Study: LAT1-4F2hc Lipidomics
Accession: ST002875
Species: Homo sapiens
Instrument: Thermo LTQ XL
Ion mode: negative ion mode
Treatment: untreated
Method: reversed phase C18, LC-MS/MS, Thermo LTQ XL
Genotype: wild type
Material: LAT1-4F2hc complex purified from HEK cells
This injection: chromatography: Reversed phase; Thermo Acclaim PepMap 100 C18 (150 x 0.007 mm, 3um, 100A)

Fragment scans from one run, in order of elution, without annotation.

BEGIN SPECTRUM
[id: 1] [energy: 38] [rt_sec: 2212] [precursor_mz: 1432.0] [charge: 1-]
• m/z 417.3 (I=22)
• m/z 419.3 (I=13)
• m/z 437.5 (I=25)
• m/z 672.8 (I=25)
• m/z 673.5 (I=95)
• m/z 700.6 (I=37)
• m/z 701.4 (I=100)
• m/z 809.4 (I=46)
• m/z 837.6 (I=28)
• m/z 1395.2 (I=63)
END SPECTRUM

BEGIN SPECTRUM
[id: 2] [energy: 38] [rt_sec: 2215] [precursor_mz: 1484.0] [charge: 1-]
• m/z 699.4 (I=97)
• m/z 727.4 (I=77)
• m/z 835.5 (I=31)
• m/z 859.5 (I=37)
• m/z 860.5 (I=36)
• m/z 863.7 (I=32)
• m/z 1422.8 (I=81)
• m/z 1423.9 (I=64)
• m/z 1425.0 (I=100)
• m/z 1425.9 (I=63)
END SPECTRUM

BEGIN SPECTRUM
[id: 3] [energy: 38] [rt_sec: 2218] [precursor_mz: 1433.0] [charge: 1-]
• m/z 419.4 (I=19)
• m/z 673.6 (I=80)
• m/z 674.6 (I=14)
• m/z 700.8 (I=18)
• m/z 701.5 (I=100)
• m/z 702.5 (I=23)
• m/z 809.3 (I=20)
• m/z 810.4 (I=15)
• m/z 837.7 (I=33)
• m/z 1396.4 (I=21)
END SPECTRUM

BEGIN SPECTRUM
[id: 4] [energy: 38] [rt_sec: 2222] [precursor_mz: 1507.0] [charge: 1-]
• m/z 829.5 (I=12)
• m/z 857.5 (I=85)
• m/z 858.6 (I=30)
• m/z 885.5 (I=100)
• m/z 886.6 (I=27)
• m/z 913.6 (I=10)
• m/z 1241.6 (I=16)
• m/z 1242.8 (I=11)
• m/z 1447.9 (I=14)
• m/z 1449.9 (I=27)
END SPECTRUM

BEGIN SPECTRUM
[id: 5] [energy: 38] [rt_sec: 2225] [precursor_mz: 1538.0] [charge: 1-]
• m/z 857.6 (I=7)
• m/z 859.6 (I=3)
• m/z 915.5 (I=2)
• m/z 1421.9 (I=6)
• m/z 1452.2 (I=2)
• m/z 1469.0 (I=2)
• m/z 1477.8 (I=19)
• m/z 1479.0 (I=60)
• m/z 1479.9 (I=100)
• m/z 1481.1 (I=7)
END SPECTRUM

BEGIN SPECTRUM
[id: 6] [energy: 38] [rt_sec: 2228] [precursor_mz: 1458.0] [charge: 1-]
• m/z 417.4 (I=45)
• m/z 435.3 (I=16)
• m/z 673.5 (I=19)
• m/z 699.4 (I=100)
• m/z 700.6 (I=68)
• m/z 701.6 (I=57)
• m/z 835.7 (I=33)
• m/z 836.6 (I=31)
• m/z 837.6 (I=22)
• m/z 1174.7 (I=14)
END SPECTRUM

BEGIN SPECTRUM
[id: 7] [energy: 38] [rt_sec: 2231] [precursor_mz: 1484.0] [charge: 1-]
• m/z 699.5 (I=40)
• m/z 727.5 (I=29)
• m/z 860.5 (I=18)
• m/z 861.4 (I=12)
• m/z 1415.6 (I=11)
• m/z 1422.9 (I=36)
• m/z 1423.9 (I=50)
• m/z 1425.0 (I=100)
• m/z 1426.0 (I=61)
• m/z 1427.1 (I=19)
END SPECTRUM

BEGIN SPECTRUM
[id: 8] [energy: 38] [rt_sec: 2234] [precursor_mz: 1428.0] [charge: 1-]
• m/z 435.2 (I=17)
• m/z 671.5 (I=100)
• m/z 699.4 (I=72)
• m/z 807.5 (I=17)
• m/z 831.6 (I=22)
• m/z 832.6 (I=14)
• m/z 833.6 (I=12)
• m/z 1296.4 (I=13)
• m/z 1358.8 (I=16)
• m/z 1368.9 (I=34)
END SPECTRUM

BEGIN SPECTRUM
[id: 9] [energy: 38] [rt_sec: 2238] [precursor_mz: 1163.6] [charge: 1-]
• m/z 803.4 (I=4)
• m/z 821.4 (I=25)
• m/z 822.5 (I=7)
• m/z 839.5 (I=17)
• m/z 840.6 (I=5)
• m/z 983.5 (I=100)
• m/z 984.6 (I=29)
• m/z 1001.5 (I=61)
• m/z 1002.5 (I=23)
• m/z 1094.6 (I=2)
END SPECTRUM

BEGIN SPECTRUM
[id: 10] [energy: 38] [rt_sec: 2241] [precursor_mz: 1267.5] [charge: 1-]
• m/z 513.1 (I=46)
• m/z 794.5 (I=43)
• m/z 1148.8 (I=46)
• m/z 1198.8 (I=100)
• m/z 1207.8 (I=38)
• m/z 1209.0 (I=73)
• m/z 1229.1 (I=43)
• m/z 1231.8 (I=50)
• m/z 1233.3 (I=100)
• m/z 1248.2 (I=48)
END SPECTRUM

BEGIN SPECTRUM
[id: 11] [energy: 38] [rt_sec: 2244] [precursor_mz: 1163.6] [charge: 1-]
• m/z 803.5 (I=3)
• m/z 821.4 (I=22)
• m/z 822.5 (I=8)
• m/z 839.5 (I=18)
• m/z 840.6 (I=6)
• m/z 983.5 (I=100)
• m/z 984.6 (I=32)
• m/z 1001.5 (I=62)
• m/z 1002.6 (I=22)
• m/z 1094.6 (I=3)
END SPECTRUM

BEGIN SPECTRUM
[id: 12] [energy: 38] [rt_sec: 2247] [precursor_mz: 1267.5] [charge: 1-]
• m/z 993.6 (I=31)
• m/z 1026.2 (I=34)
• m/z 1032.4 (I=40)
• m/z 1198.7 (I=100)
• m/z 1199.3 (I=63)
• m/z 1208.3 (I=61)
• m/z 1212.7 (I=37)
• m/z 1231.1 (I=91)
• m/z 1232.9 (I=45)
• m/z 1233.6 (I=29)
END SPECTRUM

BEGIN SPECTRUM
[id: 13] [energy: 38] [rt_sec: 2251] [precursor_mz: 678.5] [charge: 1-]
• m/z 542.1 (I=5)
• m/z 542.8 (I=16)
• m/z 552.9 (I=3)
• m/z 558.7 (I=12)
• m/z 560.6 (I=92)
• m/z 562.1 (I=13)
• m/z 562.7 (I=100)
• m/z 609.6 (I=6)
• m/z 610.7 (I=20)
• m/z 620.4 (I=3)
END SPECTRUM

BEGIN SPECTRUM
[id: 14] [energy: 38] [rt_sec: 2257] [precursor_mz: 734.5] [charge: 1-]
• m/z 500.6 (I=7)
• m/z 502.8 (I=18)
• m/z 504.6 (I=9)
• m/z 558.6 (I=10)
• m/z 560.6 (I=32)
• m/z 562.6 (I=27)
• m/z 618.5 (I=61)
• m/z 620.5 (I=100)
• m/z 676.4 (I=9)
• m/z 678.4 (I=26)
END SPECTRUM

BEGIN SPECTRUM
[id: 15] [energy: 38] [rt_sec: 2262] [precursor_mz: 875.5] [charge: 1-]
• m/z 568.5 (I=3)
• m/z 738.6 (I=8)
• m/z 748.7 (I=7)
• m/z 758.4 (I=4)
• m/z 790.4 (I=4)
• m/z 806.6 (I=27)
• m/z 807.9 (I=4)
• m/z 839.5 (I=100)
• m/z 840.6 (I=4)
• m/z 841.3 (I=3)
END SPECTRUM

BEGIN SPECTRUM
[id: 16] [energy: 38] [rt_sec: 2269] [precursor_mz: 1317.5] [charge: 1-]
• m/z 1028.3 (I=22)
• m/z 1163.4 (I=65)
• m/z 1165.7 (I=26)
• m/z 1199.5 (I=100)
• m/z 1200.5 (I=66)
• m/z 1201.4 (I=87)
• m/z 1202.1 (I=85)
• m/z 1259.9 (I=36)
• m/z 1279.4 (I=24)
• m/z 1281.4 (I=54)
END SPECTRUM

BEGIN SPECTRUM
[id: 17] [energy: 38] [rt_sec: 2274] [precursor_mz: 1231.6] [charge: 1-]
• m/z 1036.3 (I=2)
• m/z 1094.6 (I=1)
• m/z 1105.9 (I=2)
• m/z 1114.4 (I=2)
• m/z 1162.3 (I=5)
• m/z 1163.5 (I=65)
• m/z 1172.6 (I=2)
• m/z 1185.5 (I=100)
• m/z 1196.3 (I=2)
• m/z 1197.2 (I=2)
END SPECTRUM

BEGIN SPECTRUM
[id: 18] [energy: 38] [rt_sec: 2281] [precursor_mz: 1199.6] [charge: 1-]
• m/z 1163.5 (I=100)
END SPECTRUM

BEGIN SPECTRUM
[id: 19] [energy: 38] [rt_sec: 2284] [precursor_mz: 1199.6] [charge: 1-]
• m/z 1163.5 (I=100)
END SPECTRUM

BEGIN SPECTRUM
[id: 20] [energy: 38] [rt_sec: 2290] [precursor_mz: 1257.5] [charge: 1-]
• m/z 1163.6 (I=9)
• m/z 1185.6 (I=4)
• m/z 1188.6 (I=1)
• m/z 1199.4 (I=8)
• m/z 1221.4 (I=100)
END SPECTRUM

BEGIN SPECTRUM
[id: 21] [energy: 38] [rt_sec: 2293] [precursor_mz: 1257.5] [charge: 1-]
• m/z 1163.6 (I=14)
• m/z 1185.5 (I=3)
• m/z 1199.3 (I=7)
• m/z 1200.0 (I=2)
• m/z 1221.4 (I=100)
• m/z 1222.2 (I=1)
END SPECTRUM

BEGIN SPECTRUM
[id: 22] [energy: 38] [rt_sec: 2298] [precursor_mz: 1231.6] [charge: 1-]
• m/z 1036.7 (I=2)
• m/z 1094.8 (I=2)
• m/z 1114.5 (I=2)
• m/z 1129.0 (I=2)
• m/z 1162.6 (I=9)
• m/z 1163.6 (I=59)
• m/z 1185.5 (I=100)
• m/z 1195.3 (I=2)
• m/z 1197.5 (I=3)
• m/z 1200.5 (I=2)
END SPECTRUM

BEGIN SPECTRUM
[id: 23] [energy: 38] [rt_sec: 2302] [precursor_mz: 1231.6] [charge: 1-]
• m/z 798.3 (I=2)
• m/z 1026.5 (I=4)
• m/z 1028.2 (I=2)
• m/z 1094.2 (I=4)
• m/z 1104.4 (I=3)
• m/z 1162.2 (I=6)
• m/z 1163.0 (I=8)
• m/z 1163.7 (I=63)
• m/z 1185.6 (I=100)
• m/z 1196.6 (I=2)
END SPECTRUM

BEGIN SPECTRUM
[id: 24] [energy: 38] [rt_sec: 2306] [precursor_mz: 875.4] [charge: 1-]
• m/z 738.7 (I=11)
• m/z 748.8 (I=7)
• m/z 756.8 (I=2)
• m/z 790.2 (I=4)
• m/z 806.6 (I=31)
• m/z 807.7 (I=6)
• m/z 817.2 (I=3)
• m/z 839.5 (I=100)
• m/z 840.5 (I=3)
• m/z 841.6 (I=3)
END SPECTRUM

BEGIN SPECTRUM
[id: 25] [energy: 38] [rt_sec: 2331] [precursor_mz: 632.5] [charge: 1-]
• m/z 268.7 (I=7)
• m/z 496.4 (I=4)
• m/z 497.0 (I=7)
• m/z 506.2 (I=5)
• m/z 506.8 (I=8)
• m/z 516.7 (I=5)
• m/z 564.0 (I=20)
• m/z 564.7 (I=100)
• m/z 574.7 (I=5)
• m/z 605.5 (I=5)
END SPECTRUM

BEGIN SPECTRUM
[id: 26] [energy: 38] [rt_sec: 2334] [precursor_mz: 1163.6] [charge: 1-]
• m/z 803.4 (I=6)
• m/z 821.4 (I=25)
• m/z 822.4 (I=8)
• m/z 839.5 (I=19)
• m/z 840.5 (I=3)
• m/z 983.5 (I=100)
• m/z 984.5 (I=33)
• m/z 1001.5 (I=58)
• m/z 1002.5 (I=22)
• m/z 1094.3 (I=2)
END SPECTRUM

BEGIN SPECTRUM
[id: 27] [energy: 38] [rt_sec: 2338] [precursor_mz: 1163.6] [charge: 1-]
• m/z 803.4 (I=4)
• m/z 821.4 (I=24)
• m/z 822.5 (I=7)
• m/z 839.5 (I=19)
• m/z 840.6 (I=5)
• m/z 983.5 (I=100)
• m/z 984.5 (I=36)
• m/z 1001.5 (I=58)
• m/z 1002.5 (I=24)
• m/z 1094.3 (I=2)
END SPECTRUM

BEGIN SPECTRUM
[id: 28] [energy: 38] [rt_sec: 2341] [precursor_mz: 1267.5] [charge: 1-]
• m/z 1012.4 (I=27)
• m/z 1032.2 (I=22)
• m/z 1051.5 (I=22)
• m/z 1130.9 (I=28)
• m/z 1149.9 (I=57)
• m/z 1198.8 (I=100)
• m/z 1207.1 (I=37)
• m/z 1209.5 (I=38)
• m/z 1231.2 (I=57)
• m/z 1250.5 (I=36)
END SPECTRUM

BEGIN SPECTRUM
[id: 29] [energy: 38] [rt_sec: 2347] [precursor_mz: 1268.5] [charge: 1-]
• m/z 1032.3 (I=27)
• m/z 1033.8 (I=40)
• m/z 1034.5 (I=36)
• m/z 1074.6 (I=37)
• m/z 1132.0 (I=53)
• m/z 1141.9 (I=29)
• m/z 1149.9 (I=36)
• m/z 1152.0 (I=44)
• m/z 1200.1 (I=100)
• m/z 1210.5 (I=47)
END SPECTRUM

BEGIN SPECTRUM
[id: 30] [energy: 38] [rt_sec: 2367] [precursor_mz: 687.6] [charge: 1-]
• m/z 482.8 (I=7)
• m/z 550.6 (I=62)
• m/z 551.5 (I=12)
• m/z 559.2 (I=21)
• m/z 560.5 (I=18)
• m/z 618.0 (I=9)
• m/z 618.7 (I=73)
• m/z 619.8 (I=9)
• m/z 641.7 (I=100)
• m/z 670.5 (I=6)
END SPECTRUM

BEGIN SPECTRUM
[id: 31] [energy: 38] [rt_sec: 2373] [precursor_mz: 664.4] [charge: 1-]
• m/z 460.8 (I=14)
• m/z 527.8 (I=32)
• m/z 528.7 (I=73)
• m/z 538.1 (I=25)
• m/z 538.9 (I=16)
• m/z 548.6 (I=9)
• m/z 585.6 (I=31)
• m/z 596.0 (I=70)
• m/z 596.8 (I=100)
• m/z 606.5 (I=10)
END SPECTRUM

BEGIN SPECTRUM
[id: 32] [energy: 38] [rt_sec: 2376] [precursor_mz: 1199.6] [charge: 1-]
• m/z 1163.5 (I=100)
END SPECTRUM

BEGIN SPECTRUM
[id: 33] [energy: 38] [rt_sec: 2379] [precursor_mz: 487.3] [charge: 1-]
• m/z 208.9 (I=15)
• m/z 350.4 (I=12)
• m/z 351.2 (I=100)
• m/z 358.8 (I=18)
• m/z 360.7 (I=13)
• m/z 361.9 (I=14)
• m/z 371.0 (I=21)
• m/z 418.9 (I=63)
• m/z 419.9 (I=12)
• m/z 451.5 (I=16)
END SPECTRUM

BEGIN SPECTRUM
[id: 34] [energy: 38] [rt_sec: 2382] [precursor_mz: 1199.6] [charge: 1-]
• m/z 1163.5 (I=100)
END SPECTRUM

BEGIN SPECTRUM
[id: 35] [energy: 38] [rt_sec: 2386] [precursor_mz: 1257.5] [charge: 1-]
• m/z 1163.6 (I=13)
• m/z 1185.4 (I=2)
• m/z 1188.8 (I=2)
• m/z 1199.5 (I=10)
• m/z 1221.4 (I=100)
END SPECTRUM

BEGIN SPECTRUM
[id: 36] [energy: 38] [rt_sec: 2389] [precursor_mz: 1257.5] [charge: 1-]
• m/z 1052.6 (I=1)
• m/z 1120.3 (I=1)
• m/z 1163.6 (I=11)
• m/z 1185.6 (I=3)
• m/z 1188.7 (I=1)
• m/z 1199.5 (I=14)
• m/z 1220.8 (I=8)
• m/z 1221.4 (I=100)
END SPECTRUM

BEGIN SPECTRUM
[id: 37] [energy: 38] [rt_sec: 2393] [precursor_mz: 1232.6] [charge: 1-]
• m/z 1028.4 (I=2)
• m/z 1038.1 (I=3)
• m/z 1095.4 (I=3)
• m/z 1096.3 (I=1)
• m/z 1114.3 (I=1)
• m/z 1163.5 (I=71)
• m/z 1164.6 (I=45)
• m/z 1185.5 (I=100)
• m/z 1186.5 (I=67)
• m/z 1197.5 (I=2)
END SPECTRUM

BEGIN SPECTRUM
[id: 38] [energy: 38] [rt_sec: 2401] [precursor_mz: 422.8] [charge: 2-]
• m/z 218.9 (I=6)
• m/z 286.8 (I=100)
• m/z 296.9 (I=17)
• m/z 328.7 (I=4)
• m/z 354.7 (I=24)
• m/z 361.9 (I=2)
• m/z 363.3 (I=2)
• m/z 365.2 (I=3)
• m/z 378.6 (I=2)
• m/z 380.2 (I=3)
END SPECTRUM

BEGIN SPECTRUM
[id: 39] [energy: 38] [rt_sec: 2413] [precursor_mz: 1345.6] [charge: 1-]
• m/z 500.7 (I=37)
• m/z 1202.3 (I=62)
• m/z 1209.8 (I=94)
• m/z 1229.2 (I=100)
• m/z 1260.0 (I=63)
• m/z 1276.6 (I=83)
• m/z 1277.4 (I=71)
• m/z 1278.3 (I=60)
• m/z 1299.1 (I=66)
• m/z 1301.1 (I=51)
END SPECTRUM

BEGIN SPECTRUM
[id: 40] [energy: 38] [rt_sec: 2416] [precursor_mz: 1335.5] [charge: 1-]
• m/z 1142.0 (I=50)
• m/z 1198.9 (I=100)
• m/z 1199.7 (I=38)
• m/z 1219.9 (I=51)
• m/z 1267.6 (I=40)
• m/z 1268.3 (I=41)
• m/z 1277.5 (I=54)
• m/z 1292.8 (I=35)
• m/z 1295.2 (I=42)
• m/z 1315.1 (I=40)
END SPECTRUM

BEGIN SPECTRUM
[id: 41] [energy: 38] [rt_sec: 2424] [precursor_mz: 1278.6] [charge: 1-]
• m/z 1074.7 (I=14)
• m/z 1142.0 (I=15)
• m/z 1150.5 (I=15)
• m/z 1192.8 (I=20)
• m/z 1206.1 (I=13)
• m/z 1209.8 (I=100)
• m/z 1210.4 (I=63)
• m/z 1220.7 (I=32)
• m/z 1243.9 (I=57)
END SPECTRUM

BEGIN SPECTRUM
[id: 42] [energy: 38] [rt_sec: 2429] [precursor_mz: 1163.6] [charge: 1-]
• m/z 803.4 (I=5)
• m/z 821.4 (I=24)
• m/z 822.5 (I=11)
• m/z 839.4 (I=18)
• m/z 840.5 (I=7)
• m/z 983.5 (I=100)
• m/z 984.5 (I=36)
• m/z 1001.5 (I=58)
• m/z 1002.5 (I=25)
• m/z 1145.5 (I=3)
END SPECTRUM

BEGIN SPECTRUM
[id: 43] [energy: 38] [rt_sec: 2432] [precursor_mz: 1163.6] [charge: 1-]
• m/z 803.5 (I=5)
• m/z 821.5 (I=25)
• m/z 822.5 (I=9)
• m/z 839.4 (I=18)
• m/z 840.5 (I=6)
• m/z 983.5 (I=100)
• m/z 984.5 (I=39)
• m/z 1001.5 (I=68)
• m/z 1002.6 (I=22)
• m/z 1094.4 (I=3)
END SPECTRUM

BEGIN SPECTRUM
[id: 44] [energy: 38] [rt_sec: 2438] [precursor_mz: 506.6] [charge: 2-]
• m/z 212.8 (I=9)
• m/z 268.9 (I=35)
• m/z 270.8 (I=100)
• m/z 272.8 (I=70)
• m/z 274.8 (I=11)
• m/z 388.8 (I=22)
• m/z 390.7 (I=18)
• m/z 439.1 (I=14)
• m/z 446.5 (I=19)
• m/z 448.7 (I=14)
END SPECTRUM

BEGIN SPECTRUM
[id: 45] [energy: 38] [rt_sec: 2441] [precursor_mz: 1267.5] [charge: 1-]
• m/z 788.6 (I=34)
• m/z 1038.5 (I=43)
• m/z 1062.5 (I=34)
• m/z 1130.9 (I=43)
• m/z 1140.8 (I=100)
• m/z 1198.4 (I=44)
• m/z 1199.2 (I=57)
• m/z 1206.7 (I=36)
• m/z 1208.7 (I=54)
• m/z 1250.5 (I=35)
END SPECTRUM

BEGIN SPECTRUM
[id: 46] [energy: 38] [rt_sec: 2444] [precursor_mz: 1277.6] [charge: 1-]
• m/z 839.2 (I=32)
• m/z 1072.7 (I=33)
• m/z 1141.0 (I=55)
• m/z 1150.6 (I=65)
• m/z 1161.4 (I=33)
• m/z 1191.4 (I=43)
• m/z 1208.7 (I=100)
• m/z 1217.6 (I=31)
• m/z 1218.7 (I=47)
• m/z 1219.5 (I=25)
END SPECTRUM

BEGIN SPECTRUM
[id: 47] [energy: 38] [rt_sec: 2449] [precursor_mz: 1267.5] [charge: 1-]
• m/z 562.6 (I=36)
• m/z 1150.1 (I=69)
• m/z 1151.0 (I=67)
• m/z 1199.0 (I=100)
• m/z 1209.9 (I=49)
• m/z 1216.4 (I=40)
• m/z 1222.4 (I=38)
• m/z 1231.0 (I=47)
END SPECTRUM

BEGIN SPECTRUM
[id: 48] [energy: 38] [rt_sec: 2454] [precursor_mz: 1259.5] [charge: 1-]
• m/z 1163.6 (I=12)
• m/z 1164.6 (I=5)
• m/z 1165.7 (I=3)
• m/z 1185.6 (I=4)
• m/z 1199.5 (I=6)
• m/z 1200.3 (I=6)
• m/z 1201.4 (I=10)
• m/z 1221.5 (I=69)
• m/z 1222.6 (I=56)
• m/z 1223.6 (I=100)
END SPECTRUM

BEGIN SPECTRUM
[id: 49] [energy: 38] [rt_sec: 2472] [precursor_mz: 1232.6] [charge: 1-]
• m/z 1028.5 (I=1)
• m/z 1038.2 (I=2)
• m/z 1095.7 (I=5)
• m/z 1134.6 (I=2)
• m/z 1162.9 (I=6)
• m/z 1163.6 (I=65)
• m/z 1164.6 (I=50)
• m/z 1185.5 (I=100)
• m/z 1186.6 (I=63)
• m/z 1195.8 (I=2)
END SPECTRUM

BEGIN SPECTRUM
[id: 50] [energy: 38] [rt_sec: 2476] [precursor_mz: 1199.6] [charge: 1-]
• m/z 1163.5 (I=100)
END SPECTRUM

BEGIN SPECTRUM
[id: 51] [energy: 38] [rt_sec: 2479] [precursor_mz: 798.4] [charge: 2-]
• m/z 560.6 (I=30)
• m/z 562.5 (I=94)
• m/z 564.6 (I=100)
• m/z 566.7 (I=27)
• m/z 678.6 (I=25)
• m/z 680.4 (I=98)
• m/z 682.5 (I=71)
• m/z 729.7 (I=32)
• m/z 730.7 (I=66)
• m/z 740.5 (I=29)
END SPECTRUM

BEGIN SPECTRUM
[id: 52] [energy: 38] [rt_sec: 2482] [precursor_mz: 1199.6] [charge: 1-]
• m/z 1163.5 (I=100)
END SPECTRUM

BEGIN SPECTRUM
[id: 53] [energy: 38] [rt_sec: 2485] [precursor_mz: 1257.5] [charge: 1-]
• m/z 1121.2 (I=1)
• m/z 1163.5 (I=9)
• m/z 1185.6 (I=4)
• m/z 1189.5 (I=1)
• m/z 1199.4 (I=10)
• m/z 1221.4 (I=100)
• m/z 1223.3 (I=1)
END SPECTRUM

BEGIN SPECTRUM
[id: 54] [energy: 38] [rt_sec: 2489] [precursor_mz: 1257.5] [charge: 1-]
• m/z 1163.1 (I=3)
• m/z 1163.8 (I=10)
• m/z 1185.5 (I=2)
• m/z 1188.4 (I=1)
• m/z 1199.0 (I=1)
• m/z 1199.7 (I=9)
• m/z 1220.8 (I=7)
• m/z 1221.4 (I=100)
END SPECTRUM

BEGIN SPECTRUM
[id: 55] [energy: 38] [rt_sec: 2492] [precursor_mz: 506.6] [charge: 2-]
• m/z 212.9 (I=11)
• m/z 268.8 (I=31)
• m/z 270.8 (I=100)
• m/z 272.8 (I=55)
• m/z 274.8 (I=8)
• m/z 388.6 (I=26)
• m/z 390.6 (I=14)
• m/z 438.9 (I=18)
• m/z 446.6 (I=9)
• m/z 448.7 (I=15)
END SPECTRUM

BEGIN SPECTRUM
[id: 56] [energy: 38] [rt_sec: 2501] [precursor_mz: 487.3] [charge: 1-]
• m/z 350.7 (I=55)
• m/z 351.4 (I=100)
• m/z 359.0 (I=16)
• m/z 360.7 (I=16)
• m/z 361.7 (I=18)
• m/z 369.1 (I=24)
• m/z 418.9 (I=76)
• m/z 427.1 (I=26)
• m/z 451.3 (I=30)
• m/z 487.0 (I=15)
END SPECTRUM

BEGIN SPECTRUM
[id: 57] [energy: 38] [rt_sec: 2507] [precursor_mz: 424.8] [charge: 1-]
• m/z 220.9 (I=6)
• m/z 288.3 (I=12)
• m/z 288.9 (I=100)
• m/z 296.9 (I=7)
• m/z 298.8 (I=12)
• m/z 356.8 (I=20)
• m/z 364.0 (I=7)
• m/z 367.3 (I=6)
• m/z 379.5 (I=6)
• m/z 381.3 (I=12)
END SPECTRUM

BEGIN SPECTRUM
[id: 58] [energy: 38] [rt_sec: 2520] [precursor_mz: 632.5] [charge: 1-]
• m/z 496.9 (I=16)
• m/z 504.3 (I=5)
• m/z 506.5 (I=16)
• m/z 516.8 (I=5)
• m/z 538.5 (I=9)
• m/z 564.0 (I=27)
• m/z 564.7 (I=100)
• m/z 574.6 (I=6)
• m/z 596.5 (I=8)
• m/z 615.6 (I=5)
END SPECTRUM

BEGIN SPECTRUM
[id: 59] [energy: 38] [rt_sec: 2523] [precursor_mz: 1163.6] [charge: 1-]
• m/z 803.3 (I=6)
• m/z 821.4 (I=24)
• m/z 822.6 (I=9)
• m/z 839.5 (I=17)
• m/z 840.5 (I=5)
• m/z 983.5 (I=100)
• m/z 984.5 (I=38)
• m/z 1001.5 (I=57)
• m/z 1002.5 (I=20)
• m/z 1094.5 (I=2)
END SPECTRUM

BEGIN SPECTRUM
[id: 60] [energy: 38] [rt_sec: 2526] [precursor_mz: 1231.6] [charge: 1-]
• m/z 796.4 (I=1)
• m/z 1044.9 (I=1)
• m/z 1094.7 (I=2)
• m/z 1162.3 (I=3)
• m/z 1163.5 (I=65)
• m/z 1167.6 (I=1)
• m/z 1185.5 (I=100)
• m/z 1198.0 (I=1)
END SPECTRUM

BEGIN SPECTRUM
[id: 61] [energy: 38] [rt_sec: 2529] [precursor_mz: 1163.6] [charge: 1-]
• m/z 803.5 (I=3)
• m/z 821.4 (I=23)
• m/z 822.5 (I=7)
• m/z 839.5 (I=18)
• m/z 840.6 (I=5)
• m/z 909.5 (I=2)
• m/z 983.5 (I=100)
• m/z 984.5 (I=34)
• m/z 1001.5 (I=59)
• m/z 1002.6 (I=21)
END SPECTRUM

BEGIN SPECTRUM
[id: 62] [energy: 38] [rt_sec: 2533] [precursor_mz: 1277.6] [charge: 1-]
• m/z 800.3 (I=80)
• m/z 837.9 (I=50)
• m/z 1081.3 (I=52)
• m/z 1140.5 (I=56)
• m/z 1159.1 (I=68)
• m/z 1208.3 (I=80)
• m/z 1213.3 (I=63)
• m/z 1233.2 (I=100)
• m/z 1235.5 (I=58)
• m/z 1241.0 (I=51)
END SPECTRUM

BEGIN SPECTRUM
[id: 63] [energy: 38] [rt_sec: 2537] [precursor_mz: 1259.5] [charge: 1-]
• m/z 1163.6 (I=16)
• m/z 1164.7 (I=2)
• m/z 1165.4 (I=2)
• m/z 1185.1 (I=3)
• m/z 1199.6 (I=8)
• m/z 1201.1 (I=14)
• m/z 1202.0 (I=2)
• m/z 1221.4 (I=63)
• m/z 1222.6 (I=60)
• m/z 1223.6 (I=100)
END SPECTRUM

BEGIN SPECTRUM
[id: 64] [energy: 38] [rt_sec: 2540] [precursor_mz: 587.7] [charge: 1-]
• m/z 451.5 (I=13)
• m/z 467.2 (I=16)
• m/z 469.6 (I=20)
• m/z 471.6 (I=46)
• m/z 502.0 (I=22)
• m/z 502.6 (I=100)
• m/z 519.0 (I=30)
• m/z 519.8 (I=34)
• m/z 526.9 (I=13)
• m/z 529.6 (I=54)
END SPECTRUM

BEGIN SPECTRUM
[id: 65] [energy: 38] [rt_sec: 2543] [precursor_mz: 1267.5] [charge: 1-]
• m/z 907.6 (I=31)
• m/z 961.0 (I=33)
• m/z 990.7 (I=31)
• m/z 1034.2 (I=44)
• m/z 1131.3 (I=56)
• m/z 1156.0 (I=38)
• m/z 1198.2 (I=100)
• m/z 1199.2 (I=41)
• m/z 1231.2 (I=44)
• m/z 1244.1 (I=36)
END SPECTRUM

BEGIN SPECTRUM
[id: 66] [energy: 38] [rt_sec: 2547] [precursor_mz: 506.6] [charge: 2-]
• m/z 268.8 (I=31)
• m/z 270.9 (I=100)
• m/z 272.8 (I=86)
• m/z 380.7 (I=9)
• m/z 386.7 (I=12)
• m/z 388.6 (I=20)
• m/z 390.8 (I=15)
• m/z 438.7 (I=20)
• m/z 446.5 (I=20)
• m/z 448.7 (I=14)
END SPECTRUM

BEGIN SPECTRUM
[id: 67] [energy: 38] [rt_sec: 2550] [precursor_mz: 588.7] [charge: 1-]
• m/z 452.7 (I=18)
• m/z 462.7 (I=12)
• m/z 467.3 (I=4)
• m/z 472.5 (I=5)
• m/z 481.0 (I=6)
• m/z 504.5 (I=2)
• m/z 520.6 (I=100)
• m/z 530.6 (I=2)
• m/z 544.7 (I=2)
• m/z 552.6 (I=2)
END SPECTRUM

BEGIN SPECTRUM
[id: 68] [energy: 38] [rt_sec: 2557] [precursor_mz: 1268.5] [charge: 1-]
• m/z 996.2 (I=35)
• m/z 1034.3 (I=35)
• m/z 1132.5 (I=54)
• m/z 1141.8 (I=39)
• m/z 1152.2 (I=44)
• m/z 1199.8 (I=85)
• m/z 1210.1 (I=70)
• m/z 1225.5 (I=47)
• m/z 1234.0 (I=100)
• m/z 1234.7 (I=41)
END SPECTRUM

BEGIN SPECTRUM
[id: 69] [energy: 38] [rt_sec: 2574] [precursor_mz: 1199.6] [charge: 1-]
• m/z 1163.5 (I=100)
END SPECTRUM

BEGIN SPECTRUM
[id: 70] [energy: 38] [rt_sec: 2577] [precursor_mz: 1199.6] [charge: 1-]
• m/z 1163.6 (I=100)
END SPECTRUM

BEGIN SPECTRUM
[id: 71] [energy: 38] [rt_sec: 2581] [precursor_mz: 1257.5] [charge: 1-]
• m/z 1163.5 (I=11)
• m/z 1185.6 (I=3)
• m/z 1199.3 (I=8)
• m/z 1221.4 (I=100)
END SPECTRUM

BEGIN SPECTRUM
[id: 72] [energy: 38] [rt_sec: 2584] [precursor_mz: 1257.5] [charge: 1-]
• m/z 1163.5 (I=13)
• m/z 1185.4 (I=2)
• m/z 1199.4 (I=9)
• m/z 1220.9 (I=10)
• m/z 1221.5 (I=100)
• m/z 1222.9 (I=2)
END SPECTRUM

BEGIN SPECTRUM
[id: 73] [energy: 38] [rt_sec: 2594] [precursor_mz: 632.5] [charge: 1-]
• m/z 496.0 (I=5)
• m/z 496.9 (I=8)
• m/z 506.8 (I=6)
• m/z 516.6 (I=4)
• m/z 564.5 (I=100)
• m/z 571.9 (I=4)
• m/z 574.6 (I=5)
• m/z 586.1 (I=4)
• m/z 596.5 (I=4)
• m/z 616.5 (I=5)
END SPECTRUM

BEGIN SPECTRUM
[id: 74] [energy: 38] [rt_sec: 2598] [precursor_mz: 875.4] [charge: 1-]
• m/z 738.7 (I=4)
• m/z 748.8 (I=1)
• m/z 806.2 (I=3)
• m/z 806.8 (I=8)
• m/z 807.7 (I=1)
• m/z 816.6 (I=1)
• m/z 839.0 (I=14)
• m/z 839.6 (I=100)
END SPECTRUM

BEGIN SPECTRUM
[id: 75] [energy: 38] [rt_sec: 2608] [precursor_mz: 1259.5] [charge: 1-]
• m/z 1163.5 (I=13)
• m/z 1164.6 (I=3)
• m/z 1165.7 (I=5)
• m/z 1185.3 (I=2)
• m/z 1190.6 (I=3)
• m/z 1199.7 (I=7)
• m/z 1201.6 (I=12)
• m/z 1221.4 (I=54)
• m/z 1222.5 (I=24)
• m/z 1223.6 (I=100)
END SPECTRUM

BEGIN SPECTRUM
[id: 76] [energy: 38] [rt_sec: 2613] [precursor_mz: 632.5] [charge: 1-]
• m/z 268.8 (I=5)
• m/z 496.4 (I=10)
• m/z 497.0 (I=7)
• m/z 504.7 (I=6)
• m/z 506.8 (I=17)
• m/z 516.7 (I=7)
• m/z 563.7 (I=16)
• m/z 564.6 (I=100)
• m/z 596.7 (I=7)
• m/z 616.3 (I=5)
END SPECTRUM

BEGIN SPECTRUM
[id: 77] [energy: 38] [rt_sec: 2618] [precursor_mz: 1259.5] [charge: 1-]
• m/z 1123.4 (I=2)
• m/z 1163.6 (I=13)
• m/z 1164.7 (I=2)
• m/z 1187.8 (I=2)
• m/z 1199.4 (I=4)
• m/z 1200.8 (I=5)
• m/z 1201.6 (I=9)
• m/z 1221.4 (I=72)
• m/z 1222.7 (I=35)
• m/z 1223.6 (I=100)
END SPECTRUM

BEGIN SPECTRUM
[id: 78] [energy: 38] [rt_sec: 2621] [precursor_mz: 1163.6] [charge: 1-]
• m/z 803.4 (I=5)
• m/z 821.5 (I=28)
• m/z 822.5 (I=7)
• m/z 839.4 (I=20)
• m/z 840.6 (I=6)
• m/z 983.5 (I=100)
• m/z 984.5 (I=35)
• m/z 1001.5 (I=62)
• m/z 1002.5 (I=24)
• m/z 1145.5 (I=2)
END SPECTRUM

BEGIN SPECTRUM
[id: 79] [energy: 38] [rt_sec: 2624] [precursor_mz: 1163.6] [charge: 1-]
• m/z 803.5 (I=4)
• m/z 821.4 (I=28)
• m/z 822.5 (I=8)
• m/z 839.5 (I=20)
• m/z 840.5 (I=6)
• m/z 909.5 (I=2)
• m/z 983.5 (I=100)
• m/z 984.5 (I=34)
• m/z 1001.5 (I=59)
• m/z 1002.5 (I=23)
END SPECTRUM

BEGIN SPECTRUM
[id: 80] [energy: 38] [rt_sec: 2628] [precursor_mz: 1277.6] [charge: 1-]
• m/z 644.9 (I=67)
• m/z 893.9 (I=51)
• m/z 1033.2 (I=94)
• m/z 1165.5 (I=100)
• m/z 1209.3 (I=61)
• m/z 1220.2 (I=72)
• m/z 1241.9 (I=65)
• m/z 1246.5 (I=60)
END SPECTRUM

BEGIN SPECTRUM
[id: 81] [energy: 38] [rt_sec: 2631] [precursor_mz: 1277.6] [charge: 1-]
• m/z 464.2 (I=57)
• m/z 1096.7 (I=59)
• m/z 1129.8 (I=50)
• m/z 1173.8 (I=59)
• m/z 1233.6 (I=62)
• m/z 1247.0 (I=58)
• m/z 1255.0 (I=100)
• m/z 1259.3 (I=59)
END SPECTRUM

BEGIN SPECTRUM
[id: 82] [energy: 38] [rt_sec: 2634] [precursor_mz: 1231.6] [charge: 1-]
• m/z 1163.6 (I=64)
• m/z 1185.5 (I=100)
END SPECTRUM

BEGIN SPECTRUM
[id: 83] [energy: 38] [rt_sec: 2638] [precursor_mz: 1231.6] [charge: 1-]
• m/z 1094.5 (I=1)
• m/z 1163.6 (I=65)
• m/z 1164.3 (I=2)
• m/z 1167.3 (I=1)
• m/z 1185.5 (I=100)
• m/z 1195.4 (I=1)
END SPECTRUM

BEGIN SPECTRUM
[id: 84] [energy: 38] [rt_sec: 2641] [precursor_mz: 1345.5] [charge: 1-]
• m/z 1175.0 (I=30)
• m/z 1209.2 (I=30)
• m/z 1236.4 (I=42)
• m/z 1242.4 (I=41)
• m/z 1276.5 (I=60)
• m/z 1301.6 (I=55)
• m/z 1311.0 (I=100)
• m/z 1328.5 (I=53)
END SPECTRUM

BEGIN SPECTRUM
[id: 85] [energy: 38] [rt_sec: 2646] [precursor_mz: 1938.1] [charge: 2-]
• m/z 1784.2 (I=1)
• m/z 1899.8 (I=9)
• m/z 1900.5 (I=100)
• m/z 1906.4 (I=1)
• m/z 1914.9 (I=6)
• m/z 1915.5 (I=15)
• m/z 1916.5 (I=3)
END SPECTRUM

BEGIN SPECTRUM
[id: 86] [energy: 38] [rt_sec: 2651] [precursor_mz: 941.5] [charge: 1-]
• m/z 303.0 (I=5)
• m/z 321.0 (I=19)
• m/z 641.4 (I=5)
• m/z 659.3 (I=14)
• m/z 843.5 (I=25)
• m/z 844.5 (I=9)
• m/z 922.5 (I=20)
• m/z 923.5 (I=100)
• m/z 924.6 (I=32)
• m/z 932.8 (I=5)
END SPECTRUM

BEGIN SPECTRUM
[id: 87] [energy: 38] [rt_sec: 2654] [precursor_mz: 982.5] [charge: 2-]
• m/z 716.4 (I=91)
• m/z 717.5 (I=41)
• m/z 961.3 (I=20)
• m/z 964.4 (I=43)
• m/z 965.4 (I=37)
• m/z 973.1 (I=20)
• m/z 973.8 (I=35)
• m/z 1229.7 (I=100)
• m/z 1230.6 (I=76)
• m/z 1231.7 (I=22)
END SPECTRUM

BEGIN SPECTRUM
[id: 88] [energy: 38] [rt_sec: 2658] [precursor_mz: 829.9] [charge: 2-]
• m/z 751.5 (I=22)
• m/z 799.6 (I=14)
• m/z 800.3 (I=13)
• m/z 805.7 (I=20)
• m/z 808.4 (I=18)
• m/z 809.2 (I=18)
• m/z 814.7 (I=100)
• m/z 815.5 (I=24)
• m/z 820.7 (I=31)
• m/z 821.5 (I=13)
END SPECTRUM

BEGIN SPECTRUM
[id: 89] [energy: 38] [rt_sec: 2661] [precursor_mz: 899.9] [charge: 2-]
• m/z 436.3 (I=3)
• m/z 864.0 (I=4)
• m/z 864.6 (I=3)
• m/z 879.2 (I=7)
• m/z 882.2 (I=4)
• m/z 885.2 (I=100)
• m/z 886.0 (I=7)
• m/z 891.2 (I=12)
• m/z 1499.6 (I=8)
• m/z 1500.6 (I=6)
END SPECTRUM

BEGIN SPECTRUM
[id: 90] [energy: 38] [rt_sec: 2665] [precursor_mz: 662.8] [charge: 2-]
• m/z 531.0 (I=3)
• m/z 540.1 (I=13)
• m/z 565.3 (I=3)
• m/z 583.3 (I=5)
• m/z 589.8 (I=2)
• m/z 618.3 (I=2)
• m/z 636.0 (I=2)
• m/z 645.1 (I=29)
• m/z 654.1 (I=100)
• m/z 1051.5 (I=5)
END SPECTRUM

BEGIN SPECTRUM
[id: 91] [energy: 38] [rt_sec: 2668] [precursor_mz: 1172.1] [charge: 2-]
• m/z 647.4 (I=18)
• m/z 911.4 (I=13)
• m/z 912.3 (I=27)
• m/z 920.3 (I=15)
• m/z 920.9 (I=20)
• m/z 929.8 (I=15)
• m/z 1144.9 (I=15)
• m/z 1153.5 (I=40)
• m/z 1154.1 (I=100)
• m/z 1154.7 (I=62)
END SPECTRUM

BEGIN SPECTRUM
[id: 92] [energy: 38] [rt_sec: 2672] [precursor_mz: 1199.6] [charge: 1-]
• m/z 1032.0 (I=1)
• m/z 1163.5 (I=100)
• m/z 1181.1 (I=2)
• m/z 1181.9 (I=4)
• m/z 1182.7 (I=1)
• m/z 1187.0 (I=1)
• m/z 1187.7 (I=2)
END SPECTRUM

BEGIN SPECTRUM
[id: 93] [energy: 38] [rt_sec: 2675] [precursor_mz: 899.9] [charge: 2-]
• m/z 863.9 (I=4)
• m/z 864.6 (I=4)
• m/z 870.2 (I=4)
• m/z 879.2 (I=7)
• m/z 882.4 (I=5)
• m/z 885.2 (I=100)
• m/z 886.2 (I=19)
• m/z 891.1 (I=16)
• m/z 1499.6 (I=7)
• m/z 1500.6 (I=5)
END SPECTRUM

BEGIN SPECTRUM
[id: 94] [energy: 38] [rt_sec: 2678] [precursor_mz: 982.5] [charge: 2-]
• m/z 716.5 (I=87)
• m/z 717.5 (I=38)
• m/z 961.4 (I=14)
• m/z 964.5 (I=34)
• m/z 965.5 (I=16)
• m/z 973.0 (I=21)
• m/z 973.9 (I=24)
• m/z 1229.7 (I=100)
• m/z 1230.7 (I=64)
• m/z 1231.8 (I=25)
END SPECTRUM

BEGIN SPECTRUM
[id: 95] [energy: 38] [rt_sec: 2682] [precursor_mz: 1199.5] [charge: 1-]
• m/z 1163.5 (I=100)
• m/z 1164.5 (I=1)
• m/z 1181.6 (I=3)
• m/z 1182.6 (I=1)
• m/z 1187.3 (I=2)
• m/z 1188.2 (I=1)
END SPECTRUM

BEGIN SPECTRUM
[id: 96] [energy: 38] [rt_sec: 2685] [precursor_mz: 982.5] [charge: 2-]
• m/z 716.4 (I=97)
• m/z 717.5 (I=29)
• m/z 796.4 (I=17)
• m/z 961.8 (I=13)
• m/z 964.4 (I=47)
• m/z 965.3 (I=24)
• m/z 973.3 (I=34)
• m/z 1229.6 (I=100)
• m/z 1230.6 (I=64)
• m/z 1231.6 (I=27)
END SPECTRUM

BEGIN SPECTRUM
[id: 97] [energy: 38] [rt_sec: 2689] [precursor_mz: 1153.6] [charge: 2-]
• m/z 1100.9 (I=75)
• m/z 1122.8 (I=70)
• m/z 1123.8 (I=16)
• m/z 1129.9 (I=100)
• m/z 1131.4 (I=14)
• m/z 1135.9 (I=61)
• m/z 1138.6 (I=13)
• m/z 1139.2 (I=14)
• m/z 1144.6 (I=32)
• m/z 1145.2 (I=13)
END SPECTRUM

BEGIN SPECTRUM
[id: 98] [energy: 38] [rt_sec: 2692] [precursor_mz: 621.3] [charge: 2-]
• m/z 315.2 (I=8)
• m/z 405.5 (I=9)
• m/z 553.1 (I=15)
• m/z 575.3 (I=6)
• m/z 603.4 (I=12)
• m/z 612.3 (I=100)
• m/z 612.9 (I=48)
• m/z 811.4 (I=5)
• m/z 829.4 (I=7)
• m/z 909.4 (I=6)
END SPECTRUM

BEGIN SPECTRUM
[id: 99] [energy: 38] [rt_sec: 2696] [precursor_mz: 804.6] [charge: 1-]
• m/z 281.3 (I=2)
• m/z 529.5 (I=3)
• m/z 736.0 (I=1)
• m/z 744.5 (I=100)
• m/z 760.4 (I=2)
• m/z 766.4 (I=1)
• m/z 774.4 (I=4)
• m/z 786.6 (I=3)
• m/z 789.9 (I=1)
• m/z 792.1 (I=3)
END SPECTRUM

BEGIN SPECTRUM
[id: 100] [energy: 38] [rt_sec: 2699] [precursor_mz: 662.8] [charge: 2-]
• m/z 531.1 (I=5)
• m/z 540.0 (I=15)
• m/z 583.4 (I=7)
• m/z 618.4 (I=4)
• m/z 645.1 (I=27)
• m/z 645.9 (I=6)
• m/z 654.1 (I=100)
• m/z 724.7 (I=5)
• m/z 825.5 (I=4)
• m/z 1051.5 (I=4)
END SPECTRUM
